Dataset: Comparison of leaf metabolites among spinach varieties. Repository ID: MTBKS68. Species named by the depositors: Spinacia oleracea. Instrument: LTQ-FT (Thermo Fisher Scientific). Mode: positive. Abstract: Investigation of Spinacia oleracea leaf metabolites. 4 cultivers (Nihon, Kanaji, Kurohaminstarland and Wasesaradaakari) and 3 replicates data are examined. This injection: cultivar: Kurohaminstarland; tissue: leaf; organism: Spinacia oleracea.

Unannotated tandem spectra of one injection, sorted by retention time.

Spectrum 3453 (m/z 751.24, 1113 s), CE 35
559.06[999];
541.27[675];
721.22[558];
553.29[471];
575.31[449];
632.13[319];
690.80[314];
311.22[305];
708.07[301];
735.44[273];
349.90[269];
519.29[268];
733.02[241];
307.18[239]

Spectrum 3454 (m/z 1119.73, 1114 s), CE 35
787.28[999];
1101.17[225];
1079.14[204];
957.31[113];
751.13[95];
626.27[89];
1057.01[86];
784.05[84];
788.35[74];
493.42[70];
1030.63[62];
1051.07[60];
987.29[57];
1003.34[52]

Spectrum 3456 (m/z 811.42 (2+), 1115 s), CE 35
736.76[999];
680.19[563];
737.50[357];
788.51[266];
1165.52[214];
722.84[186];
666.47[185];
680.86[177];
1222.56[91];
793.65[84];
1164.49[83];
1066.44[80];
995.40[63];
1166.58[62]

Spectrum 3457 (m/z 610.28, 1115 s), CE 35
398.24[999];
449.28[987];
448.21[836];
397.23[713];
578.26[328];
195.14[173];
366.28[132];
368.10[116];
437.20[114];
592.21[113];
369.18[97];
436.28[95];
365.20[90];
236.17[87]

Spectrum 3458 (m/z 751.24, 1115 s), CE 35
559.04[999];
443.24[294];
730.92[254];
720.64[244];
718.33[237];
323.19[201];
541.10[194];
575.04[168];
669.64[161];
589.16[143];
715.65[142];
522.98[123];
679.62[121];
714.43[109]

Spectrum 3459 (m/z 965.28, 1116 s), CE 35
947.33[999];
926.76[294];
807.14[206];
279.34[118];
317.92[115];
917.20[93];
850.46[83];
761.27[77];
754.74[69];
594.45[56];
729.20[44];
389.24[34]

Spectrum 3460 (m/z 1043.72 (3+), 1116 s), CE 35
1018.65[999];
1028.51[872];
1012.72[799];
989.24[517];
986.84[464];
1017.93[449];
1009.37[375];
1483.26[372];
1022.75[367];
1008.63[251];
1370.45[234];
1024.55[226];
983.36[221];
957.74[220]

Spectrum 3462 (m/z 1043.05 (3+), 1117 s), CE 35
1018.10[999];
989.00[897];
1012.31[832];
1027.97[714];
1009.18[679];
1018.83[529];
1482.91[477];
1028.81[465];
1480.84[420];
1451.81[398];
1427.85[397];
1370.92[387];
963.67[382];
1024.20[287]

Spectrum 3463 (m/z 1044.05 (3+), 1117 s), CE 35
1018.73[999];
1028.73[613];
1009.66[462];
1428.83[437];
1012.77[335];
1483.76[335];
989.35[317];
1022.72[288];
1371.34[273];
964.65[266];
986.78[226];
1026.31[189];
1019.73[182];
1453.20[178]

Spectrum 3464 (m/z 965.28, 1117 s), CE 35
948.16[999];
761.06[808];
932.95[769];
667.52[729];
916.67[551];
854.93[442];
647.61[432];
670.27[327];
580.16[322];
621.22[264];
937.48[246];
874.99[234];
802.89[225];
885.31[178]

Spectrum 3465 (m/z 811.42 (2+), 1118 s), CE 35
736.89[999];
680.18[445];
788.52[165];
1165.55[163];
680.95[157];
722.95[136];
666.17[119];
794.06[74];
1164.42[74];
1066.51[72];
1222.48[63];
737.99[57];
793.36[49];
727.81[45]

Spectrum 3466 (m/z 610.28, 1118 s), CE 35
449.18[999];
398.19[944];
448.18[718];
397.19[672];
578.22[323];
195.13[153];
366.19[121];
368.26[100];
436.19[98];
577.27[93];
437.15[91];
365.19[79];
236.26[78];
592.20[76]

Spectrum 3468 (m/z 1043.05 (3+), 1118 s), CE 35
1028.42[999];
1018.45[711];
1012.80[537];
1009.34[527];
1428.21[510];
952.57[453];
1474.60[439];
1483.14[414];
1022.41[391];
989.25[377];
1451.89[373];
995.57[342];
1014.54[338];
1370.83[317]

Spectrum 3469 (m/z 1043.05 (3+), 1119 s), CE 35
1018.12[999];
1027.93[858];
968.30[656];
1006.38[650];
1022.19[648];
1482.85[605];
963.88[549];
1451.73[542];
989.05[450];
1025.80[390];
1012.31[379];
1479.94[379];
958.06[357];
1008.59[357]

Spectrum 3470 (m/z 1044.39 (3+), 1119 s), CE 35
1028.77[999];
989.80[807];
1018.73[799];
1013.00[799];
1009.74[726];
1428.95[705];
1019.47[687];
1483.83[525];
987.07[508];
1023.11[420];
983.87[377];
1481.42[314];
1453.25[304];
1026.33[284]

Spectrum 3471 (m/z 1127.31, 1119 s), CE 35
1069.75[999];
1082.14[801];
1068.53[577];
1109.52[523];
1108.74[466];
844.86[317];
510.33[299];
1076.95[294];
1041.02[234];
395.46[182];
955.43[174];
1110.31[161];
665.46[129];
697.45[106]

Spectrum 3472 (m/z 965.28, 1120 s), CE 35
761.17[999];
667.03[760];
878.34[644];
822.64[631];
333.19[545];
803.17[506];
948.27[328];
941.74[312];
845.64[235];
835.82[225];
541.34[207];
789.19[200];
727.28[193]

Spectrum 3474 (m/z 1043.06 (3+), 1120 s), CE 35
1018.31[999];
1028.29[875];
1012.60[852];
1009.06[512];
995.28[460];
1022.59[396];
1370.56[376];
1362.16[361];
987.06[345];
1010.24[340];
1026.13[297];
977.41[292];
1024.63[290];
1428.77[282]

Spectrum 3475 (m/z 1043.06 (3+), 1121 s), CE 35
1012.30[999];
1018.16[933];
988.73[681];
1027.90[526];
1028.55[525];
1370.31[484];
1006.50[417];
982.70[391];
1022.18[390];
1452.04[349];
986.78[348];
1025.17[336];
967.90[310];
1474.11[295]

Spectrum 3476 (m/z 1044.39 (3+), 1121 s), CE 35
1019.03[999];
1028.88[868];
989.77[781];
1013.24[652];
1026.23[340];
1010.09[327];
1429.06[311];
1007.27[304];
1483.63[271];
1003.71[251];
1009.44[234];
1023.42[197];
1286.13[192];
1371.12[178]

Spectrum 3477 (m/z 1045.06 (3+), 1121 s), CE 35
1019.47[999];
1029.38[899];
1013.49[861];
990.19[799];
1004.27[383];
1484.21[357];
1429.97[353];
1010.48[326];
984.75[308];
1007.66[280];
1023.45[279];
1429.30[264];
1476.17[250];
1009.87[243]

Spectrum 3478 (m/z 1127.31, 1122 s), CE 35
1068.58[999];
1078.01[535];
462.09[396];
882.56[287];
1080.18[283];
1006.40[187];
412.34[176];
1069.18[154];
625.34[135];
1109.52[125];
802.29[111];
855.77[84];
1108.47[84]

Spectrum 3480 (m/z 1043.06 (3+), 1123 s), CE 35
1018.47[999];
1028.36[956];
1428.19[698];
1009.26[687];
989.12[581];
1483.51[544];
1482.85[420];
1003.97[402];
1012.31[397];
1370.59[387];
1022.49[347];
1003.33[330];
1285.33[296];
964.41[290]

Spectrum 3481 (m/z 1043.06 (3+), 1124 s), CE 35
1012.30[999];
1018.38[748];
988.82[580];
1028.17[540];
1006.28[478];
1480.43[400];
1482.45[378];
1017.67[355];
1370.49[329];
1009.19[325];
969.78[307];
1022.27[301];
963.85[296];
1003.05[292]

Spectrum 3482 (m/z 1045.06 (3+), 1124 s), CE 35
1029.47[999];
1019.35[911];
990.24[601];
1013.63[572];
1010.31[543];
1485.31[281];
1026.91[271];
1023.47[260];
965.02[245];
1484.43[245];
983.65[230];
1020.60[218];
1430.09[202];
1004.46[200]

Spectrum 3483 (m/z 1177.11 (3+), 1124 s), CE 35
1140.84[999];
845.76[974];
1081.50[453];
719.21[316];
803.36[207];
1936.95[179]

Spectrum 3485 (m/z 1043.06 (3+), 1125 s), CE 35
1028.32[999];
1018.51[984];
989.18[909];
1428.17[612];
1012.86[582];
1003.41[580];
986.86[496];
1022.86[436];
1009.21[355];
979.90[339];
981.46[310];
983.67[284];
1025.16[277];
1370.47[276]

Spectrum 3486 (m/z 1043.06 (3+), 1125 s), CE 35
1018.32[999];
1427.75[423];
1012.45[402];
1480.08[360];
995.29[351];
963.92[334];
1008.93[300];
1028.21[296];
1369.87[295];
1451.61[267];
1370.60[258];
1002.97[257];
967.71[256];
1014.37[252]

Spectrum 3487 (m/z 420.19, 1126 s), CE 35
294.82[999];
223.07[523];
259.01[406];
402.50[397];
258.38[264];
270.89[262];
240.99[187];
401.48[92];
257.74[91];
252.91[79];
240.18[73];
133.14[72];
269.98[67];
276.96[61]

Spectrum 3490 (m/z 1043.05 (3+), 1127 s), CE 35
1018.38[999];
1012.53[753];
989.13[526];
1028.17[476];
1009.04[380];
963.97[312];
1006.32[215];
995.20[215];
983.49[208];
1474.06[200];
1022.49[171];
1370.11[162];
1436.69[151];
1399.68[139]

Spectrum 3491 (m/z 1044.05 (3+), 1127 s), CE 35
1018.88[999];
1012.73[552];
989.46[550];
1009.54[546];
1028.96[501];
1018.19[474];
986.85[438];
1483.71[420];
983.71[418];
964.29[379];
1028.33[371];
1022.59[354];
1371.06[332];
1428.75[304]

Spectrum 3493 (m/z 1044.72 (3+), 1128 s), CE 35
1019.27[999];
1028.98[842];
1013.23[836];
989.91[818];
1010.24[592];
1484.24[434];
1023.56[322];
1428.90[279];
964.72[276];
996.22[269];
984.44[264];
1003.75[263];
1009.49[263];
1007.50[240]

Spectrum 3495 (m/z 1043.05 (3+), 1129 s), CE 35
1028.31[999];
1018.63[871];
1012.71[856];
1022.83[559];
1006.71[538];
989.73[436];
1009.27[413];
1483.31[370];
989.02[350];
1445.92[348];
1428.65[321];
964.51[295];
1370.81[272];
972.45[270]

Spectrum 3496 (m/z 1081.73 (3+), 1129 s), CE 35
1066.39[999];
1056.34[827];
1018.25[823];
1037.38[822];
1012.47[670];
1485.23[588];
1021.47[476];
1427.81[472];
1000.44[438];
1060.24[433];
1033.31[426];
1027.78[426];
1009.16[424];
1540.49[412]

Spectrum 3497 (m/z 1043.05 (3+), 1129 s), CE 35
1017.94[999];
1009.02[838];
1027.84[835];
989.07[662];
1022.09[481];
1002.96[476];
1370.41[423];
986.45[421];
957.83[375];
1482.81[335];
983.08[332];
1019.19[310];
1337.21[295];
904.65[273]

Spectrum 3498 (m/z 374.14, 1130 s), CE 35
195.05[999];
177.08[444];
211.96[49];
339.12[45];
180.10[38];
338.31[35];
145.02[34];
357.29[31]

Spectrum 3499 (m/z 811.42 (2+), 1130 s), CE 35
736.80[999];
680.19[500];
737.41[269];
1165.55[188];
788.28[169];
666.26[162];
680.99[149];
722.81[130];
793.56[121];
1164.45[89];
1222.49[80];
728.10[77];
1066.48[75];
1166.56[52]

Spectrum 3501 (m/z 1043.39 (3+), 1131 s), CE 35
1018.47[999];
1012.65[927];
1028.52[663];
1017.69[597];
986.68[596];
989.27[546];
1009.29[418];
995.55[336];
1427.72[318];
1483.26[313];
964.07[290];
1029.12[279];
1480.17[279];
1025.31[254]

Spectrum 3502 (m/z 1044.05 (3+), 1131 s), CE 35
1018.96[999];
1028.66[642];
989.62[526];
1428.82[375];
1012.66[367];
1022.44[326];
1006.85[317];
1010.06[297];
1483.30[294];
987.29[288];
1371.07[278];
1009.25[275];
1484.20[266];
1025.96[237]

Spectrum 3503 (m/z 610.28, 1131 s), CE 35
398.22[999];
449.18[982];
448.20[665];
397.19[573];
578.32[342];
195.15[168];
366.26[131];
437.25[104];
436.31[104];
365.26[89];
369.27[81];
236.20[74];
196.17[64];
368.16[51]

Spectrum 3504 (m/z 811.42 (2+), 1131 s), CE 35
736.77[999];
680.46[599];
737.49[316];
788.52[223];
1165.48[201];
722.81[178];
666.22[160];
1164.50[124];
1222.53[99];
679.79[96];
793.74[83];
723.46[71];
1066.41[70];
1166.49[64]

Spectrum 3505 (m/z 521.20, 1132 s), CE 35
345.15[999];
311.21[226];
439.97[208];
503.11[155];
356.24[143];
383.53[136];
358.80[127];
298.96[120];
295.19[110];
177.25[90];
454.82[89];
482.72[85];
446.85[82];
371.11[79]

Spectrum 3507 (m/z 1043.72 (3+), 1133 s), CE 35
1018.44[999];
1028.44[845];
1009.36[666];
989.23[625];
1483.19[535];
1428.76[452];
1370.76[360];
1012.53[350];
1022.70[332];
1007.06[282];
1395.56[260];
983.18[260];
958.74[255];
980.71[240]

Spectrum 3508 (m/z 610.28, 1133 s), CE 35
398.20[999];
449.18[980];
448.18[632];
397.21[597];
578.25[402];
366.23[155];
195.14[134];
437.25[131];
436.27[100];
368.25[96];
236.22[85];
369.14[83];
365.23[77];
592.21[57]

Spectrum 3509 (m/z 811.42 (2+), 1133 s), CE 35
736.88[999];
680.44[400];
788.44[172];
1165.49[153];
723.07[126];
666.29[113];
1222.56[73];
1164.48[68];
793.49[68];
728.13[68];
679.80[49];
1066.38[47];
1166.58[44];
1223.53[40]

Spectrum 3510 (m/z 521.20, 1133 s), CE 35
503.10[999];
345.11[952];
430.94[515];
359.08[475];
440.14[350];
463.33[304];
311.27[281];
323.00[270];
455.20[240];
441.21[235];
444.79[204];
469.80[191];
172.81[188];
504.70[170]

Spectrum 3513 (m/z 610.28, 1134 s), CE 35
398.21[999];
449.20[935];
448.15[584];
397.20[515];
578.18[290];
195.17[162];
366.22[134];
437.17[124];
236.22[80];
369.20[76];
365.33[72];
436.16[71];
368.19[64];
577.15[57]

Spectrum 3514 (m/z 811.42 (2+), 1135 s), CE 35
736.98[999];
680.46[555];
788.37[205];
1165.52[190];
722.74[152];
666.20[149];
736.31[133];
1164.68[107];
793.64[99];
1222.50[88];
679.82[82];
666.98[80];
681.37[76];
737.88[75]

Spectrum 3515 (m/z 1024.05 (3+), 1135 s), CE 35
1009.52[999];
970.22[750];
1003.72[467];
1342.21[449];
1454.43[431];
967.88[396];
1455.13[393];
1006.89[370];
964.40[332];
946.91[279];
976.21[272];
989.81[265];
1399.63[254];
941.46[251]

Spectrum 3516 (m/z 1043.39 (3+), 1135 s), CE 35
1018.74[999];
1012.96[581];
1029.05[578];
989.37[512];
987.60[484];
1371.30[461];
1022.93[436];
1028.37[423];
1004.11[361];
1019.82[357];
964.51[357];
1475.21[350];
1452.77[339];
1009.73[319]

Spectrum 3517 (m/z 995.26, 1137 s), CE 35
980.25[999];
943.25[780];
566.04[728];
827.85[605];
738.82[591];
584.97[442];
823.15[406];
965.14[387];
931.29[354]

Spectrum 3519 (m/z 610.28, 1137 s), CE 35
398.25[999];
448.16[978];
449.17[901];
397.19[804];
578.26[376];
195.12[203];
436.14[132];
437.13[126];
577.24[124];
366.27[109];
368.22[108];
365.17[101];
236.18[95];
369.17[79]

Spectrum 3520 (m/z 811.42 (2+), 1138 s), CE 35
737.00[999];
680.25[490];
1165.46[165];
736.34[146];
681.03[138];
666.21[133];
788.27[130];
722.81[116];
793.67[106];
1222.51[81];
1164.50[78];
1065.53[65];
1066.46[63];
723.55[62]

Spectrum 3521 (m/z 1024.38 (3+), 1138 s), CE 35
1009.08[999];
969.79[797];
1454.40[556];
1423.39[544];
1003.04[544];
946.62[443];
999.21[442];
1341.51[423];
1399.90[409];
1414.52[396];
1422.71[379];
958.04[338];
1006.66[337];
987.12[317]

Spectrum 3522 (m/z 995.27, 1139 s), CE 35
951.96[999];
964.81[547];
929.36[485];
931.36[475];
969.76[272];
847.35[259];
374.11[255];
945.25[248];
832.90[219];
980.10[203];
425.35[180];
937.23[173];
559.06[160];
784.16[153]

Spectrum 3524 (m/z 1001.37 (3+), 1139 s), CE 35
984.19[999];
980.76[646];
957.58[578];
916.21[380];
951.83[363];
1318.65[307];
922.03[274];
954.14[242];
1345.78[236];
986.08[232];
1309.48[231];
977.98[230];
945.54[198];
941.33[193]

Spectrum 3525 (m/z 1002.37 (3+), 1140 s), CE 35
986.96[999];
984.42[939];
952.31[730];
922.52[597];
981.27[594];
958.48[413];
1318.92[338];
946.25[304];
977.11[264];
971.06[261];
1420.82[253];
947.93[233];
916.91[215];
978.30[205]

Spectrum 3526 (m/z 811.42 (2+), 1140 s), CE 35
737.08[999];
680.54[573];
736.48[361];
679.93[258];
1165.51[219];
788.34[213];
722.97[182];
666.52[149];
793.56[110];
1222.49[94];
1066.59[87];
1164.54[83];
789.03[78];
1166.59[73]

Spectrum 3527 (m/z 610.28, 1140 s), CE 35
398.19[999];
449.22[941];
448.23[763];
397.22[591];
578.28[360];
195.07[183];
366.23[145];
437.22[138];
436.18[119];
369.21[118];
365.20[96];
236.23[96];
368.21[89];
196.27[63]

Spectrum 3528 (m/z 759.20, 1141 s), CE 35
303.18[999];
745.63[410];
465.14[368];
345.26[340];
740.86[339];
506.67[325];
435.22[263];
742.05[246];
627.11[238];
609.02[162];
717.54[140];
747.33[137];
578.95[107];
269.34[101]

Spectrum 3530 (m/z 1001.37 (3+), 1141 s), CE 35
984.10[999];
957.85[595];
980.76[549];
986.66[524];
921.81[476];
945.96[464];
1318.37[406];
970.97[394];
978.17[368];
951.76[305];
947.87[202];
963.21[184];
916.20[180];
914.61[173]

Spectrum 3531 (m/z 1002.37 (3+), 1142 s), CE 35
984.66[999];
981.04[477];
958.15[477];
922.45[405];
952.30[401];
986.72[391];
916.46[365];
1318.76[354];
987.33[339];
943.00[323];
978.56[261];
977.32[257];
946.63[233];
903.36[210]

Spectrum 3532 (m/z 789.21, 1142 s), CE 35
333.14[999];
318.09[100];
656.79[100];
494.96[99];
375.17[72];
465.22[52];
626.99[42];
776.53[38]

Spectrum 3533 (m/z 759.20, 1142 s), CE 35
303.16[999];
736.36[335];
745.33[315];
597.00[308];
464.87[307];
626.85[296];
345.15[249];
712.35[174];
740.92[160];
747.27[138];
529.01[124];
708.18[123];
580.19[121];
669.32[113]

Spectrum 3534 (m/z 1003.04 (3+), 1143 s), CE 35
985.05[999];
987.47[623];
981.62[452];
952.61[450];
922.81[379];
946.80[375];
958.23[344];
916.89[300];
1319.28[263];
971.65[226];
958.93[218];
977.42[188];
943.42[174];
1437.07[164]

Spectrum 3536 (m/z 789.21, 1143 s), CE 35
333.09[999];
318.04[145];
656.93[126];
465.21[78];
494.97[77];
375.12[71];
627.03[45]

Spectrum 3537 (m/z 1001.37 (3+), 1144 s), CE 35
984.12[999];
986.55[573];
922.00[550];
957.53[500];
980.89[449];
951.65[410];
1309.83[393];
1318.19[378];
978.16[352];
945.84[315];
916.03[304];
1371.64[239];
1382.56[232];
941.36[205]

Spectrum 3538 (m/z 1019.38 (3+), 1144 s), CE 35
975.84[999];
1002.45[789];
1004.75[707];
970.18[646];
998.92[583];
940.15[501];
964.41[411];
989.09[407];
1346.11[320];
1337.39[280];
995.69[263];
965.73[257];
1345.33[240];
983.36[223]

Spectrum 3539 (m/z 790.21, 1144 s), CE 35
333.04[999];
334.16[926];
657.92[237];
466.17[224];
465.14[200];
318.20[196];
375.19[128];
376.04[128];
627.41[108];
740.71[90];
496.23[87];
771.58[87];
628.34[73];
508.35[67]

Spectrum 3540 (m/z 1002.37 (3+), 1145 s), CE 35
984.39[999];
958.15[397];
986.83[356];
922.21[332];
946.54[313];
952.20[259];
980.68[246];
957.49[187];
1310.10[179];
916.29[148];
1318.30[145];
964.95[131];
981.41[130];
970.94[122]

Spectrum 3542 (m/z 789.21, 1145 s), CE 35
333.07[999];
656.86[138];
318.11[131];
465.13[117];
495.07[110];
626.86[78];
375.07[76]

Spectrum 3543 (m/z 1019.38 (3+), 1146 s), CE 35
1002.23[999];
1004.38[679];
975.58[669];
1345.43[560];
969.78[505];
998.69[425];
959.31[401];
982.66[370];
988.80[363];
964.20[323];
958.47[322];
1336.64[319];
970.60[311];
994.61[296]

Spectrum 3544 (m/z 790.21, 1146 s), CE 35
333.13[999];
318.10[102];
657.01[85];
494.97[56];
465.03[36];
626.98[35]

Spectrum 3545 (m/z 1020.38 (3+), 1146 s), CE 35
1005.04[999];
976.15[853];
1346.07[659];
999.27[639];
970.01[592];
964.48[539];
1002.68[520];
970.86[399];
989.32[353];
1337.36[330];
995.17[330];
1448.30[326];
972.14[297];
940.04[276]

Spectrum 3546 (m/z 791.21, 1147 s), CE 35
333.03[999];
335.11[805];
334.02[618];
765.60[181];
467.14[156];
629.11[134];
318.14[120];
658.89[119];
375.07[109];
319.11[103];
466.11[100];
376.02[100];
624.09[96];
731.76[96]

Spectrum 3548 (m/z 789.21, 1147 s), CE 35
333.17[999];
465.09[216];
375.13[181];
626.98[106];
494.94[103];
318.09[93];
656.80[66];
537.06[44]

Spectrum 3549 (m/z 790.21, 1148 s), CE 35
333.09[999];
656.83[111];
318.13[106];
495.02[64];
465.04[40];
626.98[38];
375.07[30]

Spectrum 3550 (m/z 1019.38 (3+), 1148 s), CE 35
975.59[999];
969.73[985];
1004.38[791];
994.82[702];
998.46[626];
1345.33[438];
964.10[350];
947.94[308];
940.04[303];
1462.90[288];
1005.10[280];
934.13[274];
1444.85[262];
970.74[253]

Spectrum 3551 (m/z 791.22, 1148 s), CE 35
334.00[999];
624.04[785];
333.14[687];
634.00[663];
773.14[608];
733.37[545];
335.24[538];
629.21[500];
765.70[444];
466.15[421];
467.34[344];
601.93[258];
495.16[239];
376.02[234]

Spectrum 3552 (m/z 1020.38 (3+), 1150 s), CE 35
1002.51[999];
1004.87[885];
976.04[847];
970.31[729];
995.07[519];
940.45[386];
999.54[368];
960.94[342];
989.16[339];
1346.03[338];
998.85[333];
964.14[333];
964.98[308];
934.34[260]

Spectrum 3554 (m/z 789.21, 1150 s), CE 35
333.03[999];
465.06[226];
656.88[122];
375.19[120];
318.14[113];
495.05[103];
627.01[86];
477.12[54];
317.10[32]

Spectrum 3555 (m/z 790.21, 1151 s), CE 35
333.13[999];
318.09[107];
656.99[91];
494.96[64];
465.16[34];
627.05[32]

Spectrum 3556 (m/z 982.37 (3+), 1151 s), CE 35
957.65[999];
951.89[879];
965.04[839];
902.96[460];
961.68[441];
1391.84[433];
945.92[348];
967.70[342];
1289.98[321];
1281.36[309];
939.00[295];
948.28[281];
1343.12[281];
922.32[274]

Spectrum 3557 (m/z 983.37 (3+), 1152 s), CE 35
958.18[999];
952.28[696];
965.44[688];
968.05[482];
946.44[349];
1290.24[322];
962.08[310];
891.91[266];
903.03[243];
903.78[241];
1392.35[231];
959.84[222];
897.61[208];
1281.55[199]

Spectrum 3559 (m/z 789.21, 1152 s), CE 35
333.08[999];
318.14[136];
656.82[130];
495.09[101];
465.06[91];
375.14[72];
626.98[69]

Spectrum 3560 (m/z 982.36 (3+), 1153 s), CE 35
965.07[999];
957.75[805];
1289.92[795];
951.94[793];
967.58[672];
942.59[621];
961.69[577];
946.05[472];
897.37[390];
940.33[342];
965.80[305];
1409.33[290];
1281.19[290];
903.03[271]

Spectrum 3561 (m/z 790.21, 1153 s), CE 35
333.12[999];
334.20[504];
466.28[216];
657.85[187];
762.81[181];
620.20[171];
642.77[157];
318.94[150];
376.42[126];
318.09[122];
627.89[117];
747.04[112];
673.98[103];
464.91[94]

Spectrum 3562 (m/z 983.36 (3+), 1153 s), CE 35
952.37[999];
958.11[977];
968.18[664];
966.02[657];
962.26[590];
946.45[531];
1290.54[514];
903.35[437];
965.31[433];
1392.33[310];
959.44[301];
897.59[285];
928.59[226];
942.94[222]

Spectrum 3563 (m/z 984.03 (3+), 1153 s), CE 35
958.51[999];
966.13[797];
952.63[795];
968.34[670];
962.65[458];
965.52[446];
1290.70[423];
903.81[422];
946.93[401];
959.94[254];
928.99[250];
943.42[242];
897.81[218];
1291.54[206]

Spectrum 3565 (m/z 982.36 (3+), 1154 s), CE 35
967.42[999];
957.63[963];
951.69[678];
965.05[618];
902.83[474];
938.91[440];
946.19[424];
961.66[412];
965.70[396];
1281.00[350];
928.44[330];
1289.36[328];
1289.99[288];
948.49[257]

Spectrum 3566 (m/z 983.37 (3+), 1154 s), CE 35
965.73[999];
952.37[635];
962.27[607];
957.89[607];
1290.28[480];
967.95[466];
946.49[428];
1392.58[375];
1281.68[372];
958.51[339];
897.55[296];
956.35[273];
945.02[269];
1400.61[241]
